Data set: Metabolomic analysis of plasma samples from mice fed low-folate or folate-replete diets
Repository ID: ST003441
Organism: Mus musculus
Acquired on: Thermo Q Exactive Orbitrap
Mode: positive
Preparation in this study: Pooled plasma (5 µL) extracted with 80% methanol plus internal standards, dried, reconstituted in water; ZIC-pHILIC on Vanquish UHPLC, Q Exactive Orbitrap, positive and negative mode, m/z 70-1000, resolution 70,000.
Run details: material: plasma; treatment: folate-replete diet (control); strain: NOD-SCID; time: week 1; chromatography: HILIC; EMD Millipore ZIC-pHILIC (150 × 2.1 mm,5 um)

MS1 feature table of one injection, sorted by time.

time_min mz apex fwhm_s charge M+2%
3.21 212.106 2.8e5 13 - -
3.21 90.290 1.6e5 40 - -
3.21 775.601 1.4e5 13 - -
3.21 98.060 1.4e5 7 - -
3.21 860.543 1.2e5 19 - -
3.21 862.557 1.0e5 11 - -
3.21 169.086 1.0e5 8 - -
3.21 198.113 9.5e4 14 - -
3.21 84.731 8.9e4 14 - -
3.23 101.060 1.2e6 30 - -
3.23 104.071 6.2e5 102 - -
3.23 188.128 4.0e5 30 - -
3.23 836.411 3.1e5 25 - -
3.23 272.185 2.7e5 28 - -
3.23 842.735 2.6e5 22 - -
3.23 840.732 2.5e5 14 - -
3.23 153.091 2.3e5 28 - -
3.23 233.113 1.4e5 25 - -
3.23 87.623 1.4e5 14 - -
3.23 353.207 1.3e5 17 - -
3.23 89.953 1.1e5 78 - -
3.23 92.602 1.0e5 44 - -
3.23 249.196 9.3e4 7 - -
3.25 239.275 2.1e5 26 - -
3.25 795.607 1.5e5 45 - -
3.25 228.123 1.1e5 21 - -
3.25 171.101 1.1e5 8 - -
3.27 142.123 5.3e5 30 - -
3.27 154.123 2.3e5 22 - -
3.29 124.112 3.5e5 26 - -
3.29 228.232 3.5e5 33 - -
3.29 125.096 2.3e5 33 - -
3.29 829.753 2.2e5 12 - -
3.29 223.118 2.0e5 28 - -
3.29 747.571 1.4e5 12 - -
3.29 366.210 1.3e5 15 - -
3.29 327.264 1.2e5 11 - -
3.31 87.399 1.0e6 7 - -
3.31 391.157 2.2e5 27 - -
3.31 141.091 9.3e4 12 - -
